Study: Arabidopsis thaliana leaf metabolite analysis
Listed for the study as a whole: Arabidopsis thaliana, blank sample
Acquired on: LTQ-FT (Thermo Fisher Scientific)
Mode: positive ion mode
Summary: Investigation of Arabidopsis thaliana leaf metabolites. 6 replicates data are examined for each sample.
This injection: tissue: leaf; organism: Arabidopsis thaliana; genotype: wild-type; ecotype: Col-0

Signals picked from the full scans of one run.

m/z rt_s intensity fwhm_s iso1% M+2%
821.324 2070 5.8e4 5 - -
457.207 2080 8.0e4 7 - -
710.193 2080 6.9e4 16 - -
742.219 2082 1.2e5 19 35 -
376.039 2084 1.1e5 5 - -
693.166 2087 4.0e4 17 49 -
235.181 2091 2.1e5 32 - -
457.207 2091 1.7e5 5 28 -
512.234 2091 5.5e4 8 - -
495.207 2092 4.9e4 9 - -
308.002 2097 6.9e4 6 - -
235.181 2103 2.0e5 10 17 -
612.192 2105 4.1e4 6 - -
235.181 2110 2.2e5 16 - -
742.219 2110 5.1e4 5 - -
235.181 2115 1.7e5 3 21 -
309.999 2115 7.1e4 4 - -
1050.469 2115 4.5e4 14 - -
496.181 2117 4.0e4 6 - -
308.002 2119 5.5e4 6 - -
309.998 2124 8.2e4 10 - -
235.181 2124 1.9e5 5 17 -
308.001 2127 7.0e4 3 - -
309.998 2130 8.7e4 15 - -
380.032 2130 4.4e4 100 - -
202.126 2135 4.0e4 5 - -
309.998 2141 8.7e4 18 - -
308.001 2143 6.7e4 5 - -
308.001 2151 9.1e4 42 - -
235.181 2155 2.0e5 31 - -
543.207 2156 4.6e4 6 - -
235.181 2161 1.9e5 4 17 -
235.181 2182 2.1e5 25 19 -
543.207 2184 7.4e4 8 - -
560.234 2184 4.7e4 7 - -
235.181 2194 2.0e5 7 - -
309.998 2197 8.2e4 24 - -
235.180 2203 2.0e5 14 - -
308.002 2204 6.7e4 5 - -
501.269 2207 1.1e5 7 26 -
523.251 2207 8.0e4 6 24 -
518.296 2207 6.1e4 6 - -
339.217 2207 5.9e4 5 - -
309.999 2210 6.8e4 5 - -
1119.726 2212 5.0e4 71 - -
731.179 2216 4.1e4 5 - -
235.181 2217 1.9e5 10 - -
810.414 2219 1.5e5 1255 41 -
1132.548 2221 4.5e4 6 - -
610.284 2222 6.4e4 445 - -
235.181 2226 2.0e5 12 19 -
308.001 2227 6.3e4 6 - -
308.001 2234 7.3e4 5 - -
235.181 2236 2.3e5 18 - -
1132.547 2237 6.1e4 7 54 -
309.998 2239 8.8e4 36 - -
309.998 2242 7.7e4 6 - -
309.998 2246 9.4e4 11 - -
235.181 2248 2.1e5 10 17 -
308.001 2248 7.9e4 5 - -
376.038 2249 1.4e5 146 - -
1114.537 2251 3.3e5 11 63 26
235.181 2262 2.1e5 16 - -
309.998 2262 9.2e4 9 - -
309.999 2267 7.0e4 5 - -
510.197 2267 4.5e4 5 - -
1146.563 2268 8.1e4 11 72 27
235.181 2280 2.0e5 16 - -
1132.548 2280 5.0e4 8 57 -
308.001 2281 8.2e4 15 - -
235.181 2282 2.2e5 5 - -
378.035 2282 1.2e5 127 - -
376.040 2283 9.9e4 9 - -
396.223 2284 4.3e4 6 - -
1147.566 2285 5.0e4 10 38 -
235.181 2287 1.9e5 4 17 -
235.181 2297 2.0e5 12 - -
1128.552 2302 3.5e5 11 60 18
235.181 2303 1.9e5 5 9 -
1147.565 2303 5.0e4 11 - -
1114.537 2306 3.5e5 11 61 23
308.001 2307 8.8e4 13 - -
235.181 2309 2.2e5 19 - -
309.998 2309 9.5e4 36 - -
1082.546 2311 4.2e4 10 60 -
236.184 2312 3.8e4 13 - -
1156.547 2313 1.1e5 11 72 20
1160.578 2319 3.9e4 10 68 -
1174.558 2329 6.8e4 7 68 -
546.327 2330 5.4e4 6 - -
235.181 2331 2.0e5 11 - -
1142.568 2331 1.7e5 10 57 16
529.301 2331 8.0e4 7 34 -
551.283 2331 6.6e4 8 26 -
349.237 2331 4.7e4 7 - -
235.180 2341 2.0e5 25 - -
482.223 2341 5.0e4 5 - -
235.181 2342 1.7e5 4 - -
810.916 2346 1.3e5 692 - -
551.283 2351 4.7e4 10 - -
235.181 2351 1.8e5 4 12 -
529.301 2351 4.8e4 9 - -
546.327 2353 4.2e4 11 - -
482.223 2354 4.0e4 6 - -
235.180 2361 2.1e5 14 16 -
1160.578 2362 4.7e4 15 60 -
1082.546 2366 4.3e4 8 71 -
1128.552 2368 1.7e5 16 60 21
235.181 2374 2.1e5 11 - -
1156.547 2376 5.3e4 15 64 27
235.181 2382 2.0e5 5 - -
1188.573 2383 5.8e4 13 67 -
1174.559 2383 4.8e4 10 61 -
308.001 2384 9.6e4 35 - -
235.181 2386 2.0e5 22 - -
309.998 2388 7.0e4 3 - -
1156.583 2390 1.0e5 13 55 20
235.181 2391 1.8e5 4 19 -
308.001 2391 8.3e4 5 - -
482.223 2394 1.6e5 7 22 -
487.178 2394 5.1e4 6 - -
1184.578 2399 4.7e4 12 52 -
309.998 2400 9.5e4 17 - -
380.032 2409 4.1e4 164 - -
309.998 2421 7.4e4 3 - -
235.180 2422 2.1e5 24 - -
235.181 2436 2.2e5 26 16 -
309.999 2436 6.6e4 8 - -
308.002 2440 7.6e4 5 - -
309.998 2447 9.6e4 28 - -
309.999 2450 8.1e4 5 20 -
309.998 2461 9.0e4 6 - -
235.181 2469 2.1e5 25 - -
378.036 2469 8.6e4 5 - -
309.998 2470 8.7e4 6 - -
235.181 2472 2.2e5 7 - -
378.035 2473 1.3e5 35 17 -
235.180 2480 2.1e5 13 - -
309.998 2480 9.5e4 11 - -
234.098 2482 5.0e4 4 - -
235.181 2483 1.6e5 4 23 -
309.998 2485 8.9e4 17 - -
234.098 2486 7.4e4 7 - -
376.039 2490 1.0e5 6 - -
308.001 2493 9.5e4 5 - -
309.999 2493 7.1e4 4 - -
235.181 2502 1.9e5 23 - -
235.181 2503 2.0e5 4 12 -
235.181 2518 1.8e5 4 - -
235.181 2520 2.0e5 23 - -
235.181 2524 2.0e5 4 16 -
309.998 2525 9.4e4 36 - -
235.181 2537 1.9e5 16 17 -
308.001 2544 7.5e4 6 - -
235.180 2546 1.9e5 10 - -
826.494 2555 5.2e4 10 45 -
831.449 2556 4.0e4 10 65 -
235.181 2557 1.9e5 19 18 -
235.181 2565 1.6e5 4 - -
309.998 2569 9.6e4 56 - -
235.181 2578 1.8e5 6 - -
308.001 2579 9.7e4 29 - -
235.181 2580 2.0e5 14 17 -
271.188 2587 6.0e4 7 - -
271.188 2592 9.1e4 6 - -
249.206 2592 5.0e4 8 - -
271.188 2598 7.5e4 8 - -
308.001 2602 8.7e4 15 21 106
308.001 2604 8.7e4 6 - -
235.181 2607 1.9e5 29 - -
235.181 2610 1.4e5 5 27 -
831.450 2610 4.2e4 10 56 -
826.494 2611 4.7e4 9 41 -
309.998 2630 9.5e4 42 - -
308.001 2636 9.2e4 40 - -
378.036 2636 7.8e4 6 - -
235.181 2647 1.6e5 4 19 -
308.001 2650 6.4e4 5 - -
235.181 2654 2.0e5 27 - -
308.001 2657 7.2e4 4 - -
235.181 2658 1.8e5 5 - -
235.181 2668 2.0e5 12 16 -
235.181 2678 1.9e5 8 - -
845.465 2678 6.7e4 10 54 -
840.510 2679 4.9e4 10 - -
308.001 2680 1.0e5 14 17 100
235.181 2684 1.9e5 11 - -
378.036 2694 6.5e4 4 - -
235.181 2701 1.9e5 15 - -
308.001 2703 9.0e4 3 - -
235.181 2712 1.9e5 12 - -
309.998 2712 9.4e4 24 - -
235.181 2721 2.0e5 12 - -
810.499 2721 6.7e4 9 36 -
815.455 2721 6.8e4 9 35 -
308.001 2727 8.2e4 6 - -
845.465 2730 6.1e4 9 35 -
235.180 2731 2.0e5 16 18 -
840.510 2731 4.7e4 5 41 -
308.001 2741 8.6e4 56 - -
